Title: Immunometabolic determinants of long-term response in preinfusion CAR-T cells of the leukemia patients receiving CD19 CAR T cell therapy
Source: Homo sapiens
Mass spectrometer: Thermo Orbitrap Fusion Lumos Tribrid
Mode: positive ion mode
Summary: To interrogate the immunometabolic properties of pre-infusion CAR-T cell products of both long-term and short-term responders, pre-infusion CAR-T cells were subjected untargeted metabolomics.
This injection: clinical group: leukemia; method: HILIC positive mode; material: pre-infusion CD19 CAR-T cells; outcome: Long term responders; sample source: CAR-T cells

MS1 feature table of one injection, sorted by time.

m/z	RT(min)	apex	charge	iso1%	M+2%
420.3321	0.84	3.9e5	-	-	-
714.4680	0.84	3.8e5	-	-	-
223.0637	0.84	3.0e5	-	-	-
70.9228	0.84	2.8e5	-	-	-
628.1947	0.84	2.8e5	-	-	-
263.1277	0.84	2.7e5	-	-	-
589.3269	0.84	2.7e5	1	43	-
121.0284	0.84	2.6e5	-	-	-
700.3739	0.84	2.5e5	-	-	-
670.4673	0.84	2.3e5	1	43	-
554.1760	0.84	2.3e5	-	-	-
171.1379	0.84	2.2e5	-	-	-
445.1201	0.84	2.0e5	-	-	-
653.4414	0.84	2.0e5	-	-	-
579.1669	0.84	2.0e5	-	-	-
702.2127	0.84	1.8e5	-	-	-
558.3995	0.84	1.6e5	-	-	-
682.3630	0.84	1.6e5	-	-	-
203.1291	0.84	1.5e5	-	-	-
167.0339	0.84	1.4e5	-	-	-
560.2436	0.86	3.4e5	1	47	-
522.3062	0.86	3.2e5	-	-	-
267.1720	0.87	1.2e6	-	-	-
576.4105	0.87	7.9e5	1	29	-
562.3948	0.87	6.3e5	-	-	-
525.1800	0.87	5.7e5	-	-	-
683.3467	0.87	5.1e5	1	36	-
690.4576	0.87	4.9e5	-	-	-
674.4620	0.87	4.5e5	-	-	-
98.9841	0.87	4.1e5	-	-	-
341.2684	0.87	3.3e5	-	-	-
612.1834	0.87	3.2e5	-	-	-
537.1662	0.87	2.9e5	-	-	-
542.2064	0.87	2.7e5	-	-	-
538.1635	0.87	2.3e5	-	-	-
577.5193	0.87	2.1e5	-	-	-
323.1853	0.87	2.1e5	-	-	-
255.1956	0.87	1.9e5	-	-	-
407.2794	0.87	1.8e5	-	-	-
680.4803	0.87	1.7e5	-	-	-
309.2062	0.87	1.6e5	-	-	-
312.3261	0.87	1.3e5	-	-	-
378.2125	0.87	1.3e5	-	-	-
304.1756	0.87	1.1e5	-	-	-
274.1649	0.87	1.1e5	-	-	-
115.0501	0.88	6.6e5	-	-	-
432.2595	0.88	4.3e5	-	-	-
279.1591	0.88	4.3e5	-	-	-
415.2324	0.88	2.7e5	-	-	-
284.2948	0.88	1.2e5	-	-	-
233.1509	0.88	1.1e5	-	-	-
321.3153	0.89	1.1e6	-	-	-
369.1826	0.89	6.7e5	-	-	-
385.3467	0.89	4.2e5	-	-	-
418.2438	0.89	3.7e5	-	-	-
259.1691	0.89	3.7e5	-	-	-
386.2088	0.89	2.9e5	-	-	-
706.4517	0.89	2.7e5	-	-	-
303.2321	0.89	2.5e5	-	-	-
227.2119	0.89	2.5e5	-	-	-
109.0648	0.89	2.2e5	-	-	-
209.1032	0.89	1.6e5	-	-	-
237.1849	0.89	1.5e5	-	-	-
241.1435	0.89	1.3e5	-	-	-
156.1383	0.89	1.3e5	-	-	-
200.2009	0.89	1.2e5	-	-	-
209.1536	0.90	1.2e6	-	-	-
310.3106	0.90	1.1e6	-	-	-
208.1696	0.90	5.6e5	-	-	-
198.1852	0.90	4.8e5	-	-	-
163.1481	0.90	3.2e5	-	-	-
125.0955	0.90	1.3e5	-	-	-
395.3631	0.91	6.9e5	-	-	-
191.1431	0.91	4.5e5	-	-	-
173.1324	0.91	4.4e5	-	-	-
282.2792	0.91	2.0e5	-	-	-
135.1168	0.91	2.0e5	-	-	-
247.0939	0.92	8.7e5	-	-	-
400.3421	0.92	7.0e5	-	-	-
528.2747	0.92	6.7e5	-	-	-
520.5083	0.92	5.8e5	-	-	-
212.2009	0.92	5.5e5	-	-	-
518.4928	0.92	4.5e5	-	-	-
307.2999	0.92	4.1e5	-	-	-
538.5193	0.92	3.8e5	-	-	-
394.3525	0.92	2.6e5	-	-	-
380.3522	0.92	2.6e5	-	-	-
366.3731	0.92	2.4e5	-	-	-
355.3199	0.92	1.9e5	-	-	-
157.1336	0.92	1.4e5	-	-	-
169.1083	0.92	1.4e5	-	-	-
98.0474	0.93	4.4e5	-	-	-
156.0767	0.93	3.6e5	-	-	-
173.0821	0.93	2.9e5	-	-	-
232.1194	0.93	1.9e5	-	-	-
327.0082	0.93	1.8e5	-	-	-
372.3108	0.94	9.0e5	-	-	-
135.0798	0.94	6.5e5	-	-	-
211.1693	0.94	3.7e5	-	-	-
383.3157	0.94	3.0e5	-	-	-
348.3107	0.94	2.8e5	-	-	-
317.2839	0.94	2.6e5	-	-	-
324.2899	0.95	1.0e6	1	21	-
95.0855	0.95	7.4e5	-	-	-
239.2370	0.95	5.8e5	-	-	-
109.1011	0.95	5.2e5	-	-	-
326.3055	0.95	5.2e5	-	-	-
257.0574	0.95	3.9e5	-	-	-
81.0698	0.95	3.8e5	-	-	-
193.1587	0.95	3.8e5	-	-	-
176.1058	0.95	3.5e5	-	-	-
370.2952	0.95	3.2e5	-	-	-
121.1012	0.95	3.0e5	-	-	-
111.0800	0.95	2.8e5	-	-	-
175.1482	0.95	2.7e5	-	-	-
239.1139	0.95	2.0e5	-	-	-
251.2007	0.95	1.7e5	-	-	-
299.2583	0.96	1.2e6	-	-	-
214.1801	0.96	1.2e6	-	-	-
334.3106	0.96	8.1e5	-	-	-
383.3308	0.96	7.0e5	-	-	-
217.1197	0.96	6.9e5	-	-	-
213.1133	0.96	6.8e5	-	-	-
281.2475	0.96	6.7e5	-	-	-
500.2434	0.96	6.5e5	-	-	-
296.2584	0.96	6.2e5	-	-	-
253.2527	0.96	6.1e5	-	-	-
343.2478	0.96	5.6e5	-	-	-
266.2116	0.96	4.8e5	-	-	-
482.4048	0.96	4.7e5	-	-	-
399.3259	0.96	4.3e5	-	-	-
137.0952	0.96	4.0e5	-	-	-
263.2369	0.96	3.8e5	-	-	-
417.3367	0.96	3.7e5	-	-	-
628.1839	0.96	3.7e5	-	-	-
365.3200	0.96	3.6e5	-	-	-
256.2272	0.96	3.5e5	-	-	-
283.1669	0.96	3.4e5	-	-	-
194.9973	0.96	3.1e5	-	-	-
481.2486	0.96	2.6e5	-	-	-
341.2685	0.96	2.6e5	-	-	-
200.1645	0.96	2.6e5	-	-	-
274.0840	0.96	2.3e5	-	-	-
123.0665	0.96	2.3e5	-	-	-
298.2742	0.96	2.3e5	-	-	-
133.1011	0.96	2.3e5	-	-	-
307.2634	0.96	2.3e5	-	-	-
211.1328	0.96	2.1e5	-	-	-
318.1915	0.96	2.0e5	-	-	-
279.2318	0.96	1.9e5	-	-	-
397.3092	0.96	1.9e5	-	-	-
197.1538	0.96	1.8e5	-	-	-
376.3191	0.96	1.7e5	-	-	-
207.1745	0.96	1.4e5	-	-	-
118.0651	0.97	1.1e6	-	-	-
308.2950	0.97	1.0e6	-	-	-
76.0393	0.97	1.0e6	-	-	-
348.2897	0.97	9.5e5	1	32	-
148.0869	0.97	9.1e5	-	-	-
384.3110	0.97	8.4e5	-	-	-
86.0838	0.97	7.7e5	-	-	-
395.2768	0.97	7.2e5	-	-	-
139.0742	0.97	6.7e5	-	-	-
183.0877	0.97	5.5e5	-	-	-
124.0505	0.97	4.5e5	-	-	-
371.2791	0.97	3.8e5	-	-	-
197.1034	0.97	3.4e5	-	-	-
99.0682	0.97	3.1e5	-	-	-
87.0804	0.97	2.7e5	-	-	-
106.0651	0.97	2.4e5	-	-	-
201.1133	0.97	2.0e5	-	-	-
195.1016	0.97	2.0e5	-	-	-
199.0976	0.97	1.8e5	-	-	-
147.1168	0.97	1.7e5	-	-	-
180.1017	0.97	1.6e5	-	-	-
368.3158	0.98	1.2e6	1	24	-
397.2008	0.98	1.2e6	1	25	-
366.3002	0.98	8.2e5	-	-	-
362.2902	0.98	6.6e5	-	-	-
158.0924	0.98	5.4e5	-	-	-
345.2635	0.98	5.0e5	-	-	-
133.0645	0.98	4.4e5	-	-	-
353.2685	0.98	4.2e5	-	-	-
333.2789	0.98	3.1e5	-	-	-
380.3317	0.98	2.9e5	-	-	-
103.8021	0.98	2.8e5	-	-	-
117.0698	0.98	2.8e5	-	-	-
209.0129	0.98	2.7e5	-	-	-
103.0542	0.98	2.6e5	-	-	-
132.0807	0.98	2.3e5	-	-	-
165.0908	0.98	1.9e5	-	-	-
227.1277	0.98	1.6e5	-	-	-
237.1487	0.98	1.4e5	-	-	-
350.3054	0.99	1.1e6	1	28	-
460.2694	0.99	9.1e5	-	-	-
103.0753	0.99	7.5e5	-	-	-
121.0635	0.99	6.5e5	-	-	-
200.0931	0.99	6.3e5	-	-	-
189.1135	0.99	5.2e5	-	-	-
369.2635	0.99	4.8e5	-	-	-
371.3348	0.99	4.6e5	-	-	-
108.0556	0.99	4.4e5	-	-	-
398.3415	0.99	3.6e5	-	-	-
526.4309	0.99	3.3e5	-	-	-
160.0743	0.99	3.3e5	-	-	-
177.0771	0.99	3.0e5	-	-	-
296.2432	0.99	3.0e5	-	-	-
258.2063	0.99	2.6e5	-	-	-
364.1423	0.99	2.5e5	-	-	-
280.2635	0.99	2.4e5	-	-	-
183.1016	0.99	2.3e5	-	-	-
340.2841	0.99	2.2e5	-	-	-
111.0804	0.99	2.2e5	-	-	-
137.1325	0.99	2.0e5	-	-	-
168.0767	0.99	1.5e5	-	-	-
73.0648	0.99	1.3e5	-	-	-
86.0793	1.00	9.5e5	-	-	-
96.0681	1.00	9.3e5	-	-	-
153.1135	1.00	8.1e5	-	-	-
167.0927	1.00	7.4e5	-	-	-
357.3000	1.00	7.1e5	-	-	-
120.0556	1.00	5.2e5	-	-	-
84.0636	1.00	3.7e5	-	-	-
139.0978	1.00	3.7e5	-	-	-
92.0366	1.00	3.4e5	-	-	-
79.0416	1.00	3.3e5	-	-	-
295.2270	1.00	3.2e5	-	-	-
162.0900	1.00	3.2e5	-	-	-
147.1017	1.00	3.0e5	-	-	-
140.1182	1.00	3.0e5	-	-	-
367.3353	1.00	2.8e5	-	-	-
262.1298	1.00	2.8e5	-	-	-
82.0525	1.00	2.7e5	-	-	-
258.1464	1.00	2.7e5	-	-	-
157.9745	1.00	2.3e5	-	-	-
241.1434	1.00	1.9e5	-	-	-
279.1224	1.00	1.6e5	-	-	-
156.1383	1.00	1.3e5	-	-	-
159.0763	1.00	1.2e5	-	-	-
125.0709	1.01	1.2e6	-	-	-
171.1491	1.01	7.8e5	-	-	-
372.3471	1.01	7.6e5	-	-	-
363.2901	1.01	4.3e5	-	-	-
207.1590	1.01	3.5e5	-	-	-
179.1066	1.01	3.5e5	-	-	-
169.0858	1.01	3.4e5	-	-	-
297.1335	1.01	3.2e5	-	-	-
400.3056	1.01	2.6e5	-	-	-
386.3267	1.01	2.6e5	-	-	-
155.1066	1.01	2.3e5	-	-	-
141.0909	1.01	2.2e5	-	-	-
153.0910	1.01	2.2e5	-	-	-
113.0597	1.01	2.1e5	-	-	-
267.1591	1.01	1.9e5	-	-	-
167.0814	1.01	1.9e5	-	-	-
255.1591	1.01	1.7e5	-	-	-
193.1223	1.01	1.6e5	-	-	-
139.0753	1.02	2.5e5	-	-	-
230.1751	1.02	2.0e5	-	-	-
139.1117	1.02	1.8e5	-	-	-
253.1435	1.02	1.8e5	-	-	-
754.5378	1.03	1.2e6	1	44	-
84.5107	1.03	1.1e6	-	-	-
798.5982	1.03	1.0e6	1	38	-
770.5663	1.03	1.0e6	-	-	-
87.3996	1.03	9.4e5	-	-	-
84.6205	1.03	9.1e5	-	-	-
81.3945	1.03	8.1e5	-	-	-
84.2851	1.03	8.0e5	-	-	-
86.9517	1.03	7.9e5	-	-	-
690.5425	1.03	7.5e5	-	-	-
415.3419	1.03	6.9e5	-	-	-
740.5586	1.03	6.6e5	-	-	-
89.8424	1.03	6.5e5	-	-	-
742.5740	1.03	6.1e5	-	-	-
790.5726	1.03	5.8e5	-	-	-
361.2739	1.03	5.4e5	-	-	-
87.4014	1.03	5.4e5	-	-	-
87.1757	1.03	5.3e5	-	-	-
738.5432	1.03	4.8e5	-	-	-
84.6222	1.03	4.7e5	-	-	-
81.3960	1.03	4.5e5	-	-	-
728.5223	1.03	4.4e5	-	-	-
86.9535	1.03	3.8e5	-	-	-
764.5583	1.03	3.6e5	-	-	-
670.4801	1.03	3.5e5	-	-	-
89.8441	1.03	3.4e5	-	-	-
212.1644	1.03	3.1e5	-	-	-
89.9538	1.03	3.0e5	-	-	-
575.5039	1.03	2.8e5	-	-	-
90.1778	1.03	2.5e5	-	-	-
337.2741	1.03	2.4e5	-	-	-
423.2753	1.03	2.0e5	-	-	-
154.9773	1.04	1.2e6	-	-	-
752.5576	1.04	1.1e6	-	-	-
716.5589	1.04	1.1e6	1	48	-
718.5376	1.04	1.1e6	1	53	-
196.0039	1.04	9.9e5	-	-	-
712.5276	1.04	9.6e5	1	43	-
748.5282	1.04	9.6e5	-	-	-
794.5672	1.04	8.3e5	1	46	-
664.5274	1.04	6.6e5	-	-	-
199.9991	1.04	6.5e5	-	-	-
678.5066	1.04	6.3e5	-	-	-
776.5795	1.04	3.3e5	-	-	-
662.5119	1.04	2.6e5	-	-	-
648.4950	1.04	1.7e5	-	-	-
158.9724	1.05	2.9e5	-	-	-
332.3312	1.06	1.2e6	1	22	-
256.2998	1.07	1.1e6	-	-	-
124.0878	1.07	7.9e5	-	-	-
636.4235	1.07	7.1e5	-	-	-
678.4694	1.07	6.7e5	-	-	-
368.3522	1.07	6.5e5	-	-	-
242.2844	1.07	6.0e5	-	-	-
184.2059	1.07	4.9e5	-	-	-
360.3625	1.07	4.6e5	-	-	-
664.4551	1.07	4.2e5	-	-	-
342.3366	1.07	3.7e5	-	-	-
690.4699	1.07	3.3e5	-	-	-
189.1233	1.08	4.7e5	-	-	-
676.4538	1.08	4.7e5	-	-	-
622.4073	1.08	3.7e5	-	-	-
146.1538	1.08	3.4e5	-	-	-
100.1120	1.08	3.0e5	-	-	-
78.1748	1.08	2.0e5	-	-	-
195.1227	1.09	1.2e6	-	-	-
147.1128	1.09	1.1e6	-	-	-
200.2373	1.09	7.0e5	-	-	-
200.2009	1.09	4.7e5	-	-	-
101.1072	1.09	3.6e5	-	-	-
182.1652	1.09	3.2e5	-	-	-
187.1079	1.09	3.1e5	-	-	-
262.1913	1.09	2.2e5	-	-	-
428.3733	1.10	6.5e5	-	-	-
173.1283	1.10	5.1e5	-	-	-
594.3767	1.10	4.6e5	-	-	-
488.3001	1.10	4.5e5	-	-	-
281.2951	1.10	4.2e5	-	-	-
309.3265	1.10	3.7e5	-	-	-
652.4452	1.10	3.4e5	-	-	-
93.0213	1.11	1.3e6	-	-	-
159.1127	1.11	9.5e5	-	-	-
152.0818	1.11	5.3e5	-	-	-
116.0705	1.11	4.4e5	-	-	-
155.0814	1.11	4.2e5	-	-	-
163.1328	1.11	3.5e5	-	-	-
508.3764	1.11	2.9e5	-	-	-
87.0916	1.12	1.0e6	-	-	-
119.0813	1.12	8.5e5	-	-	-
86.0838	1.12	5.9e5	-	-	-
537.1662	1.12	4.1e5	-	-	-
117.1021	1.12	3.7e5	-	-	-
675.5434	1.13	1.2e6	1	48	-
689.5592	1.13	4.8e5	-	-	-
177.1386	1.13	4.7e5	-	-	-
96.0443	1.13	4.0e5	-	-	-
228.0197	1.13	3.7e5	-	-	-
167.9863	1.13	3.3e5	-	-	-
230.2479	1.13	2.6e5	-	-	-
274.2741	1.14	7.9e5	-	-	-
400.3420	1.14	6.5e5	-	-	-
165.9908	1.14	6.0e5	-	-	-
181.0260	1.14	4.3e5	-	-	-
580.3613	1.14	3.9e5	-	-	-
744.5901	1.14	3.2e5	-	-	-
207.0174	1.14	1.1e6	-	-	-
139.9878	1.14	6.9e5	-	-	-
74.0980	1.14	6.7e5	-	-	-
536.1655	1.14	6.6e5	-	-	-
209.0127	1.14	6.2e5	-	-	-
364.1423	1.14	6.1e5	-	-	-
200.0613	1.14	4.5e5	-	-	-
327.0082	1.14	3.8e5	-	-	-
178.9862	1.14	3.7e5	-	-	-
95.0855	1.14	3.5e5	-	-	-
744.5541	1.14	3.3e5	-	-	-
250.0252	1.14	3.0e5	-	-	-
110.0711	1.15	9.2e5	-	-	-
229.0038	1.16	1.3e6	-	-	-
253.0206	1.16	6.3e5	-	-	-
201.0696	1.16	5.5e5	-	-	-
152.0473	1.16	5.0e5	-	-	-
339.2895	1.16	4.3e5	-	-	-
187.1078	1.16	3.7e5	-	-	-
282.2791	1.16	3.0e5	-	-	-
157.1335	1.16	2.6e5	-	-	-
248.0954	1.16	2.6e5	-	-	-
90.0549	1.17	6.9e5	-	-	-
522.3557	1.17	3.6e5	-	-	-
202.0888	1.18	8.3e5	-	-	-
247.0939	1.18	7.9e5	-	-	-
156.1131	1.18	7.2e5	-	-	-
194.9973	1.18	6.7e5	-	-	-
209.1383	1.18	6.2e5	-	-	-
239.1491	1.18	5.8e5	-	-	-
346.1316	1.18	5.6e5	-	-	-
268.1040	1.18	5.5e5	-	-	-
219.1129	1.18	5.5e5	-	-	-
157.0971	1.18	5.3e5	-	-	-
